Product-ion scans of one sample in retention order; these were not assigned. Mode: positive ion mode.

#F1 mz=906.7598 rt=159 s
strong (>30%): 297.2782 311.2937
medium (5-30%): 59.0495 255.2321 283.2625 298.2816 312.2964 325.3083
weak (<5%): 57.0704 89.0599

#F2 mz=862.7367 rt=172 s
strong (>30%): 297.2780 311.2937
medium (5-30%): 59.0496 283.2633 298.2816 312.2972 325.3107
weak (<5%): 117.0913 311.2578

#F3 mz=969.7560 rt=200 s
strong (>30%): 311.2937 312.2972 313.2998 969.7571
medium (5-30%): 59.0496 313.3344 314.3027 315.3060 685.4825
weak (<5%): 345.9231

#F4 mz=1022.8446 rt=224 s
strong (>30%): 311.2936 325.3094
medium (5-30%): 59.0497 312.2986 326.3124
weak (<5%): 69.0703 71.0859 218.2621 297.2789 339.3264

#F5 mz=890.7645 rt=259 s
strong (>30%): 311.2935 325.3095
medium (5-30%): 59.0496 312.2991 326.3133
weak (<5%): 57.0704 59.0390 181.1294 244.7368 325.3472

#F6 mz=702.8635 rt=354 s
strong (>30%): 90.9766 158.9641 226.9515
medium (5-30%): 362.9258
weak (<5%): 59.0494 111.9716 310.9338 340.0692 380.8071 469.1487

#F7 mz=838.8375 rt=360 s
strong (>30%): 90.9766 158.9641 226.9515
medium (5-30%): 362.9265 430.9134
weak (<5%): 294.9383

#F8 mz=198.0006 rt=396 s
strong (>30%): 174.9849 198.0008
medium (5-30%): 84.9598 106.9919 125.0025 156.9746 158.0028 175.9554 176.0125
weak (<5%): 113.9636

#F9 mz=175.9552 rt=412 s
strong (>30%): 84.9598 106.9919 125.0025
medium (5-30%): 56.9652 97.0075 128.9507 146.9612 149.0121 158.0027 163.9625

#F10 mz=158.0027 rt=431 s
strong (>30%): 97.0075 106.9919 125.0024
medium (5-30%): 55.9348 78.9971 128.9506
weak (<5%): 111.9683 112.1120 135.9452 146.9612

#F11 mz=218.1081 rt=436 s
strong (>30%): 84.9598 191.9411 194.9434 200.1280 218.1081
medium (5-30%): 180.9312 182.9366 199.9959 200.9255 200.9464

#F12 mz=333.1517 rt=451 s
strong (>30%): 227.2006 333.1516
medium (5-30%): 84.9599 135.0026 149.0597 310.3786 317.3710 319.3844 329.8867
weak (<5%): 316.0095

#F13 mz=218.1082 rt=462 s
strong (>30%): 84.9598 191.9413 194.9437 200.1281 218.1084
medium (5-30%): 180.9303 182.9357 199.9967 200.9259 200.9467

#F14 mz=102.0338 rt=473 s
strong (>30%): 56.9652 79.0180
medium (5-30%): 70.0128 84.9598 88.0232 97.0076
weak (<5%): 55.0547 60.0448 60.9581

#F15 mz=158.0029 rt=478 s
strong (>30%): 97.0076 106.9920 125.0025
medium (5-30%): 55.9349 78.9972 128.9507
weak (<5%): 84.9598 135.9454 146.9613 153.9560

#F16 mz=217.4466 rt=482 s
strong (>30%): 84.9598 191.9413 194.9434 200.1281 200.9466
medium (5-30%): 56.9653 102.9703 182.9359 198.9959 199.9958

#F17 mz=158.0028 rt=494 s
strong (>30%): 97.0076 106.9919 125.0025
medium (5-30%): 55.9348 78.9972 128.9506
weak (<5%): 135.9453 146.9612

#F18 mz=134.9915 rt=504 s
strong (>30%): 84.9598
medium (5-30%): 56.9653 97.0077 97.0228 102.9702 111.0203 120.9808
weak (<5%): 92.9497 102.0150 125.9861

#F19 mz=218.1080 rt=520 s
strong (>30%): 84.9597 191.9412 194.9434 200.1279 200.9464 218.1082
medium (5-30%): 180.9307 182.9356 192.9396 200.9256

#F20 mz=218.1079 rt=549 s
strong (>30%): 84.9597 191.9412 194.9433 200.1279 200.9464 218.1082
medium (5-30%): 102.9702 182.9357 192.9400 200.9258

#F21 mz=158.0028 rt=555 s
strong (>30%): 97.0076 106.9919 125.0024
medium (5-30%): 78.9972
weak (<5%): 55.9348 84.9597 128.9506 135.9453 146.9613

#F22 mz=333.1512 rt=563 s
strong (>30%): 135.0027 227.2010 333.1515
medium (5-30%): 84.9597 310.3771 319.3816 320.8874 321.8852
weak (<5%): 316.0102 329.8950

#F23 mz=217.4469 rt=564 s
strong (>30%): 84.9598 191.9414 194.9435 200.1281 200.9467
medium (5-30%): 102.9703 161.9580 182.9360 199.9970 205.9390

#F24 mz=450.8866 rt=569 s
strong (>30%): 414.8648
medium (5-30%): 69.0381 415.8646 432.8779
weak (<5%): 56.8967

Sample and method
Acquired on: Q Exactive
Study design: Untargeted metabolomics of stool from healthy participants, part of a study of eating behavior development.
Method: C18 RP-UHPLC, Q Exactive, positive mode
Run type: blank
Dataset: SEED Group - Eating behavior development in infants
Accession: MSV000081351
